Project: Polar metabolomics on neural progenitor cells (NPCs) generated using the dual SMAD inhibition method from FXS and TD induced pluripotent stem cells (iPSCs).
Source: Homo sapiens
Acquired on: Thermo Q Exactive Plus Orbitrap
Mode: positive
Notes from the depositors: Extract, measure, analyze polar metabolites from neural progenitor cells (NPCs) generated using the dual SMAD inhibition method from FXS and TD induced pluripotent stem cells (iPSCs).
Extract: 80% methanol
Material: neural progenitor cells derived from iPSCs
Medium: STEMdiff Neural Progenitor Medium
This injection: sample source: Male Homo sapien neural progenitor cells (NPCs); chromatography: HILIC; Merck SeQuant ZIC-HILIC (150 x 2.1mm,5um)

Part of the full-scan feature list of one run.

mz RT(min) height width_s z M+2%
317.059 13.11 2.1e5 24 - -
179.090 13.11 1.6e5 23 - -
173.997 13.11 1.2e5 23 - -
114.103 13.11 1.0e5 16 - -
295.065 13.11 8.8e4 33 - -
227.200 13.11 7.3e4 20 - -
395.037 13.11 7.0e4 16 - -
339.029 13.11 6.2e4 20 - -
223.173 13.11 4.7e4 46 - -
219.083 13.13 5.5e5 24 - -
70.066 13.13 1.3e5 21 - -
201.135 13.13 1.2e5 19 - -
70.065 13.13 1.2e5 19 - -
393.194 13.13 1.1e5 14 - -
131.129 13.13 8.3e4 14 - -
131.089 13.13 8.0e4 19 - -
373.054 13.13 7.7e4 24 - -
277.073 13.13 7.0e4 24 - -
116.053 13.13 6.1e4 347 - -
322.992 13.13 4.7e4 27 - -
185.154 13.13 4.5e4 37 - -
175.131 13.15 1.6e5 33 - -
175.192 13.15 1.2e5 13 - -
253.096 13.15 8.7e4 23 - -
339.041 13.15 8.1e4 17 - -
371.200 13.15 7.4e4 16 - -
226.122 13.15 5.8e4 29 - -
168.138 13.15 5.6e4 138 - -
107.086 13.15 5.0e4 11 - -
164.107 13.15 4.9e4 30 - -
362.211 13.15 4.8e4 11 - -
415.176 13.15 4.7e4 9 - -
238.115 13.18 3.9e5 26 1 16
79.022 13.18 3.1e5 255 - -
175.098 13.18 2.6e5 13 - -
213.075 13.18 2.2e5 21 - -
241.065 13.18 6.8e4 20 - -
313.075 13.18 6.4e4 16 - -
175.194 13.20 1.1e5 26 - -
317.047 13.20 9.5e4 29 - -
187.181 13.20 5.4e4 30 - -
157.145 13.20 5.3e4 21 - -
150.027 13.20 5.0e4 9 - -
219.195 13.20 4.6e4 11 - -
175.046 13.22 8.7e4 20 - -
235.057 13.22 8.6e4 26 - -
114.128 13.22 5.9e4 54 - -
99.067 13.22 4.7e4 39 - -
202.144 13.22 4.6e4 20 - -
236.164 13.22 4.3e4 34 - -
391.052 13.25 5.1e4 17 - -
190.126 13.25 5.0e4 72 - -
193.108 13.25 4.9e4 21 - -
82.066 13.25 4.1e4 21 - -
74.061 13.27 6.8e5 6 - -
163.033 13.27 4.5e4 10 - -
171.138 13.27 4.4e4 14 - -
167.118 13.27 3.9e4 9 - -
124.112 13.30 5.7e4 32 - -
228.196 13.30 4.0e4 10 - -
123.117 13.30 4.0e4 17 - -
115.054 13.32 4.3e4 10 - -
70.066 13.34 9.1e4 11 - -
225.148 13.34 4.6e4 10 - -
183.149 13.37 5.4e4 39 - -
151.075 13.37 5.1e4 23 - -
168.138 13.37 5.0e4 23 - -
142.026 13.37 4.7e4 91 - -
436.341 13.37 4.5e4 9 - -
144.077 13.42 5.0e4 26 - -
165.102 13.42 4.9e4 23 - -
183.138 13.42 3.5e4 9 - -
217.950 13.44 8.9e4 151 - -
239.106 13.44 4.2e4 19 - -
142.142 13.46 3.9e4 16 - -
137.096 13.46 3.9e4 10 - -
237.112 13.46 3.7e4 14 - -
398.232 13.49 5.7e4 9 - -
106.087 13.49 5.5e4 30 - -
154.123 13.49 5.0e4 32 - -
236.149 13.49 4.9e4 19 - -
196.126 13.49 4.8e4 11 - -
186.008 13.49 4.5e4 23 - -
254.175 13.49 4.3e4 17 - -
83.050 13.49 4.1e4 19 - -
208.170 13.49 3.8e4 11 - -
125.060 13.51 4.4e4 21 - -
187.181 13.51 4.2e4 13 - -
269.247 13.53 5.5e4 59 - -
297.242 13.53 3.4e4 17 - -
128.954 13.56 5.4e5 50 - -
101.108 13.56 2.0e5 6 - -
157.080 13.56 1.2e5 6 - -
279.093 13.56 8.1e4 252 - -
143.118 13.56 6.3e4 20 - -
127.123 13.56 6.1e4 7 - -
300.983 13.56 4.9e4 55 - -
123.092 13.56 4.3e4 10 - -
155.093 13.56 3.2e4 10 - -
171.138 13.58 4.9e4 17 - -
